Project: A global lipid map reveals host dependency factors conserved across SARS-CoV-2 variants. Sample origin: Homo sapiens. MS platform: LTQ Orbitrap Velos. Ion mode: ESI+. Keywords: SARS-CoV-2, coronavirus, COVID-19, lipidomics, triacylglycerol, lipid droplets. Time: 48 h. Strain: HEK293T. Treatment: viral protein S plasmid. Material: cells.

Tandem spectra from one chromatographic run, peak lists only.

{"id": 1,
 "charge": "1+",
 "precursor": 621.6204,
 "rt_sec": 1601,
 "peak_mz": [141.148,169.077,183.214,197.195,239.193,281.251,297.312,309.371,322.347,338.391,353.380,551.699,603.678,604.675],
 "y": [25,34,18,21,20,63,14,43,39,75,20,19,100,16]}

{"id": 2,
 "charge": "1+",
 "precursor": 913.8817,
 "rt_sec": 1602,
 "peak_mz": [576.670,627.715,840.950,896.054,897.041],
 "y": [15,100,51,45,36]}

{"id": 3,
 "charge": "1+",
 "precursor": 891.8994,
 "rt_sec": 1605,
 "peak_mz": [268.301,338.307,341.354,605.601,891.900],
 "y": [6,13,100,74,5]}

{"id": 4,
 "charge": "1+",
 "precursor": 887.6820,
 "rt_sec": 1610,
 "peak_mz": [886.372,886.428,886.681,886.815,887.012,887.684,887.865,887.985],
 "y": [1,1,100,3,1,34,20,1]}

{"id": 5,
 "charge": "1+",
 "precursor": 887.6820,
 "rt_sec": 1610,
 "peak_mz": [702.715,856.824,857.825],
 "y": [36,100,32]}

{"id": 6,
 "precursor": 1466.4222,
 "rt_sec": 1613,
 "peak_mz": [500.420,575.724,863.452,877.730,891.532,901.624,915.735,1094.335,1101.926,1183.863,1408.377,1416.177,1430.285,1434.495],
 "y": [26,29,38,100,47,46,46,28,26,35,28,43,32,36]}

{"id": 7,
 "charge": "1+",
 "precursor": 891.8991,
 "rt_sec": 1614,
 "peak_mz": [268.301,338.307,341.354,605.601,891.901],
 "y": [6,13,100,73,5]}

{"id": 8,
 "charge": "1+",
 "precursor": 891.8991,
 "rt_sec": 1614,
 "peak_mz": [341.707,605.754,606.380],
 "y": [100,82,34]}

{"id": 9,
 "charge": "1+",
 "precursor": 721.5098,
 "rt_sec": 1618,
 "peak_mz": [184.033,382.471,383.391,397.355,437.154,465.364,623.659,636.421,639.533,661.517,663.561,691.071,702.695,703.754],
 "y": [100,21,23,28,28,27,23,21,17,36,54,21,46,84]}

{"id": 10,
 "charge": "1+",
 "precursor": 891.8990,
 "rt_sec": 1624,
 "peak_mz": [268.301,338.307,341.354,605.601,891.901],
 "y": [6,13,100,74,5]}

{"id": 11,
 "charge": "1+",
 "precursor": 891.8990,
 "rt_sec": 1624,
 "peak_mz": [268.287,605.621,606.246],
 "y": [6,100,57]}

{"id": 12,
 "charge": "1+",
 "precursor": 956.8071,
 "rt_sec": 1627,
 "peak_mz": [478.441,496.493,657.737,658.724,673.922,699.821,700.652,717.432,718.741,773.866,896.941,910.801,938.038,939.036],
 "y": [38,29,100,28,19,12,29,12,95,19,13,35,41,54]}

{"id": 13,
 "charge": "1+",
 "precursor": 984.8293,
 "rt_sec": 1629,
 "peak_mz": [125.000,184.074,185.078,186.078],
 "y": [3,100,19,5]}

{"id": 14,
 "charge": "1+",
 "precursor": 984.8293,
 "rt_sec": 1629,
 "peak_mz": [506.393,702.554,718.589,719.595,720.629,731.572,732.675,925.900,926.883,938.910,941.994,965.938,966.952,984.827],
 "y": [2,1,1,2,1,2,2,1,1,2,1,1,3,100]}

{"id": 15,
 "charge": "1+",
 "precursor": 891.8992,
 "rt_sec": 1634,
 "peak_mz": [268.301,338.307,341.354,605.601,891.899],
 "y": [6,13,100,76,5]}

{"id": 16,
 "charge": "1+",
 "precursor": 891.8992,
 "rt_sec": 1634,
 "peak_mz": [268.311,605.672,606.287],
 "y": [6,100,39]}

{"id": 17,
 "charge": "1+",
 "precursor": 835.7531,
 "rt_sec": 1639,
 "peak_mz": [446.896,447.542,536.677,549.759,553.351,563.659,748.589,775.895,776.748,777.521,790.847,802.706,817.406,818.688],
 "y": [100,12,20,11,9,18,17,59,42,12,12,9,16,13]}

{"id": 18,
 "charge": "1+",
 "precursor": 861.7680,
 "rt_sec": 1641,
 "peak_mz": [164.832,184.074,198.184,227.225,273.029,289.948,330.341,336.896,420.728,605.508,633.546,634.558,777.266,801.691],
 "y": [22,36,42,22,24,23,27,23,22,45,100,23,24,44]}

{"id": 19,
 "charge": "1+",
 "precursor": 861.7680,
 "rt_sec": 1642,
 "peak_mz": [446.439,447.174,561.713,590.662,605.515,606.494,633.583,634.583,800.583,801.742,842.863,843.684,844.789,861.770],
 "y": [6,5,3,3,18,7,18,5,7,17,3,7,8,100]}

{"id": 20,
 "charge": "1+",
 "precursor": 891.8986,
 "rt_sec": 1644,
 "peak_mz": [268.301,338.307,341.354,605.600,891.901],
 "y": [6,14,100,74,5]}

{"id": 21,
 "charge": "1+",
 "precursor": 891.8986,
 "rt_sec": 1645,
 "peak_mz": [268.297,605.686,606.303],
 "y": [5,100,45]}

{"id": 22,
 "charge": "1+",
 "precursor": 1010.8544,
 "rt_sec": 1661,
 "peak_mz": [375.657,504.384,522.316,681.753,728.584,729.599,746.641,824.853,827.804,950.062,950.823,951.813,952.754,992.940],
 "y": [5,59,12,6,18,4,100,6,25,15,41,17,14,14]}

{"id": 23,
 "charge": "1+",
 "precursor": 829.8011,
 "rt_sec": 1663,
 "peak_mz": [523.832,570.324,571.129,812.849],
 "y": [100,60,79,8]}

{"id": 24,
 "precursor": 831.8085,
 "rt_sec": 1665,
 "peak_mz": [523.592,524.586,525.613,570.678,571.688,572.680,575.703,813.933,814.904],
 "y": [10,25,17,32,100,79,3,7,6]}

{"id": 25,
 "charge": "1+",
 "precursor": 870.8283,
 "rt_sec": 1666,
 "peak_mz": [249.219,541.607,551.728,569.632,580.739,597.721,599.666,600.647,614.792,812.815,824.900,851.829,853.147,853.938],
 "y": [50,57,42,63,38,86,75,58,45,77,51,70,100,37]}

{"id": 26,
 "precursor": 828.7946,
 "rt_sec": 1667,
 "peak_mz": [523.498,543.475,545.493,546.479,549.523,550.532,569.537,571.515,572.505,573.512,574.565,577.515,599.526,600.509],
 "y": [27,4,46,15,14,6,90,100,35,21,7,10,64,27]}

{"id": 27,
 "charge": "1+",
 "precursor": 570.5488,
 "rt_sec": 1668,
 "peak_mz": [121.039,123.146,135.049,137.073,149.099,158.141,207.264,225.161,254.257,271.303,272.275,299.217,328.341,496.576],
 "y": [8,6,9,5,8,4,5,48,25,8,100,14,16,9]}

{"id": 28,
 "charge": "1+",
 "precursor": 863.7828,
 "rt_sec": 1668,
 "peak_mz": [341.400,447.728,545.269,563.426,564.510,568.453,576.385,577.619,592.724,604.705,763.915,803.746,845.817,846.723],
 "y": [69,10,9,22,16,11,10,100,11,9,9,14,12,24]}

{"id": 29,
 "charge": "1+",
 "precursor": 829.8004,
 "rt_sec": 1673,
 "peak_mz": [523.493,524.484,569.665,570.618,571.568,572.456,573.480,574.534,575.529,600.525,601.588,813.916],
 "y": [15,24,3,57,100,9,10,4,3,2,3,5]}

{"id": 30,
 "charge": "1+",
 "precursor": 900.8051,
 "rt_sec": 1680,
 "peak_mz": [109.101,124.151,177.941,184.073,243.071,436.892,472.175,549.066,601.516,627.533,723.242,737.855,831.218,842.728],
 "y": [63,47,47,100,49,46,49,47,97,60,49,60,55,55]}

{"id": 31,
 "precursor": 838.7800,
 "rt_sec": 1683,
 "peak_mz": [537.589,538.579,539.582,550.601,551.637,552.613,553.582,563.565,564.601,565.574,578.598,579.594,592.645,593.645],
 "y": [18,32,22,15,26,32,25,31,100,84,29,28,12,13]}

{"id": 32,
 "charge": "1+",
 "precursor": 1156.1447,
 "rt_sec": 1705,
 "peak_mz": [338.359,587.660,605.637,606.291,1138.110],
 "y": [16,2,100,58,11]}

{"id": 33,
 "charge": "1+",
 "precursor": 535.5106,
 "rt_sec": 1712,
 "peak_mz": [121.073,123.079,127.106,135.040,137.115,141.121,155.098,219.220,225.226,237.219,281.305,289.231,295.236,307.316],
 "y": [24,37,25,31,31,25,39,21,46,37,87,44,45,100]}

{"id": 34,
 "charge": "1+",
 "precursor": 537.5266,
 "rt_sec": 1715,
 "peak_mz": [137.136,155.161,168.981,225.235,253.291,257.255,281.219,309.345,313.184,462.962,477.374,509.716,519.467,520.215],
 "y": [11,22,17,32,7,6,100,7,10,5,6,5,11,13]}

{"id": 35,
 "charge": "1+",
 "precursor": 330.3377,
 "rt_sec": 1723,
 "peak_mz": [87.093,252.091,269.314,282.334,295.304,311.340,313.984],
 "y": [52,89,100,16,56,62,78]}

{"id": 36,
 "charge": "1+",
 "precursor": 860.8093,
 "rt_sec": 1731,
 "peak_mz": [99.988,184.074,198.188,213.821,369.366,418.998,552.516,580.541,581.548,602.522,603.531,710.055,739.720,854.221],
 "y": [40,40,87,41,41,50,81,85,100,41,75,57,39,44]}

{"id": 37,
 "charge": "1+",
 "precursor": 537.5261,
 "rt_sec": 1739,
 "peak_mz": [113.150,123.121,126.990,137.084,141.183,151.158,155.123,169.168,183.181,225.125,239.200,257.247,281.181,297.265],
 "y": [22,17,19,18,17,7,27,25,17,46,25,8,100,54]}

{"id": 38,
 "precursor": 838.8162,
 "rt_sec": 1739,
 "peak_mz": [537.578,538.812,539.603,551.670,552.721,563.625,564.592,565.574,579.575,592.664,761.627,779.747,791.712,821.753],
 "y": [25,26,38,42,9,19,82,100,10,10,9,12,15,39]}

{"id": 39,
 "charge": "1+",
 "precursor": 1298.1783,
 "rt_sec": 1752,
 "peak_mz": [127.129,209.035,313.891,342.798,478.091,550.988,624.198,673.563,737.861,739.131,817.920,1056.377,1086.544,1157.633],
 "y": [86,91,94,88,92,95,80,85,90,89,100,95,94,100]}

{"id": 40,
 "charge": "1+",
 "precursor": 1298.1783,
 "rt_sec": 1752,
 "peak_mz": [869.918,954.605,1105.133,1164.888,1209.018,1239.070,1249.654,1251.267,1253.081,1268.817,1270.307,1280.099,1281.323,1282.247],
 "y": [22,20,19,21,62,47,17,26,23,27,51,100,62,46]}

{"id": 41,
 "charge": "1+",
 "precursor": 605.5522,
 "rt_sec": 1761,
 "peak_mz": [95.086,97.101,109.102,111.117,121.102,123.117,135.117,137.133,149.133,239.238,265.253,267.270,338.306,605.544],
 "y": [47,26,31,13,13,15,14,9,7,6,15,7,11,100]}

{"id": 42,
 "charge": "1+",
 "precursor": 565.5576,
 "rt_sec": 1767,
 "peak_mz": [127.099,137.148,141.131,151.132,155.178,183.192,197.144,225.179,239.237,253.253,263.254,281.321,297.292,309.296],
 "y": [32,9,30,7,37,32,15,22,36,53,19,38,56,100]}

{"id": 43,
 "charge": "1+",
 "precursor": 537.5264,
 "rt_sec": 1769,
 "peak_mz": [99.134,113.089,123.107,127.127,137.136,141.150,151.122,169.150,225.205,239.207,281.240,477.223,519.499,520.156],
 "y": [14,11,5,10,8,16,5,11,28,22,100,4,8,13]}

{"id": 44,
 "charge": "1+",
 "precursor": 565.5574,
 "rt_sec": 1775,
 "peak_mz": [127.154,137.159,197.225,239.285,253.274,263.238,281.353,291.287,297.340,299.357,309.343,325.380,547.575,548.232],
 "y": [19,15,20,24,23,20,79,41,36,44,100,15,18,12]}

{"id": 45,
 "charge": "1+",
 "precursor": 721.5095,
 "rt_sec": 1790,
 "peak_mz": [184.025,397.357,421.164,437.229,464.150,505.429,581.455,639.473,647.513,653.255,661.552,677.302,686.137,703.790],
 "y": [89,47,50,52,34,31,37,49,47,37,60,34,34,100]}

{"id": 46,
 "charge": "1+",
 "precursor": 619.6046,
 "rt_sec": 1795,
 "peak_mz": [135.062,149.161,169.171,183.202,225.201,253.152,281.319,307.356,309.369,345.399,351.277,363.348,600.862,601.651],
 "y": [31,32,66,54,42,50,62,59,100,39,36,74,37,89]}

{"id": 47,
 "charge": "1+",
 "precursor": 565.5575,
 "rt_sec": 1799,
 "peak_mz": [113.155,127.011,155.122,169.192,183.097,239.295,253.265,281.285,297.344,309.333,327.346,483.407,547.576,548.522],
 "y": [18,13,19,18,17,18,28,57,29,100,14,15,23,22]}

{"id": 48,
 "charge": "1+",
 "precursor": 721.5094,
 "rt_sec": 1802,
 "peak_mz": [184.005,364.445,365.413,366.370,397.374,437.211,551.507,623.565,636.466,638.981,661.419,663.515,702.811,703.666],
 "y": [100,21,32,36,38,26,21,25,29,33,34,36,21,33]}

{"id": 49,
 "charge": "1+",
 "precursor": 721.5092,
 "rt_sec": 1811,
 "peak_mz": [184.051,397.315,437.284,465.373,468.283,581.553,597.826,605.157,639.549,653.209,661.624,685.580,702.944,703.699],
 "y": [98,90,67,31,34,41,33,31,100,40,55,53,51,70]}

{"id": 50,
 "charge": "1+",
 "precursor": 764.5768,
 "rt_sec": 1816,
 "peak_mz": [184.111,372.698,607.309,623.266,663.733,675.880,679.582,682.394,696.126,696.879,704.714,705.612,745.724,746.736],
 "y": [9,7,8,9,14,9,15,15,17,10,20,16,29,100]}

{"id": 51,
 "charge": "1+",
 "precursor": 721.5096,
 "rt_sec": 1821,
 "peak_mz": [184.021,364.290,397.339,493.320,495.385,533.571,595.524,597.630,639.228,653.080,661.695,663.591,702.795,703.679],
 "y": [100,52,37,41,48,51,37,76,84,44,66,85,66,75]}

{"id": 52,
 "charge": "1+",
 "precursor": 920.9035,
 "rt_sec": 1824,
 "peak_mz": [342.388,633.816,634.780,668.312,718.803,785.271,788.803,838.625,860.542,862.732,863.690,877.095,885.061,903.657],
 "y": [24,100,65,33,48,29,27,52,25,42,23,29,28,84]}

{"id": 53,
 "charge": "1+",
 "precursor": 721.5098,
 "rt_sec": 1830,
 "peak_mz": [184.068,364.423,397.354,437.351,487.552,571.178,601.854,605.379,636.167,639.473,653.058,663.471,702.806,704.386],
 "y": [67,38,35,52,34,40,45,29,30,61,100,48,82,30]}

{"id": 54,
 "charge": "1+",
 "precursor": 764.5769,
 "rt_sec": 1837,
 "peak_mz": [491.673,497.437,648.740,663.509,679.270,682.228,696.395,704.532,705.603,706.827,728.710,745.596,746.647,747.844],
 "y": [13,22,14,11,14,12,15,27,15,17,11,17,100,13]}

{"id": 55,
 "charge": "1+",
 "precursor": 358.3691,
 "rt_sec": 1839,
 "peak_mz": [106.108,107.140,139.052,242.944,266.295,268.328,275.777,296.349,315.373,323.280,341.394,358.373],
 "y": [4,1,5,4,4,6,7,6,3,4,16,100]}

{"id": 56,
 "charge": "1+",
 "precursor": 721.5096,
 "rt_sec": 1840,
 "peak_mz": [364.326,397.320,432.056,437.188,540.533,557.112,571.090,577.211,639.173,653.703,663.443,693.874,702.715,703.517],
 "y": [45,84,27,64,42,28,56,32,100,36,58,28,52,41]}

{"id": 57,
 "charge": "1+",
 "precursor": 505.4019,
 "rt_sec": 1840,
 "peak_mz": [253.116,341.003,379.264,420.350,423.185,431.308,435.505,437.141,445.202,447.126,469.430,487.394,488.463,497.052],
 "y": [37,17,18,19,100,29,24,53,38,45,22,50,53,23]}

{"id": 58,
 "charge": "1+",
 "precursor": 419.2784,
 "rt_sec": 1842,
 "peak_mz": [85.111,127.123,255.013,268.917,275.212,291.225,293.137,297.223,337.188,359.217,361.049,376.952,401.480,402.285],
 "y": [6,14,77,100,18,7,12,6,18,7,14,7,18,7]}

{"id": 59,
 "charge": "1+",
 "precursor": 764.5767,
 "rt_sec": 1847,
 "peak_mz": [465.348,497.112,615.033,665.840,676.643,680.308,682.374,696.367,704.249,706.771,733.488,745.583,746.766,747.690],
 "y": [10,11,13,9,19,16,17,11,20,9,11,21,100,10]}

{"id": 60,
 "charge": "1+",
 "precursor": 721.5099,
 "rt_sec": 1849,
 "peak_mz": [184.118,364.405,397.355,571.018,577.096,601.688,605.289,636.054,639.454,653.221,660.789,663.579,703.552,704.748],
 "y": [100,43,37,29,22,31,24,51,53,25,23,71,31,24]}
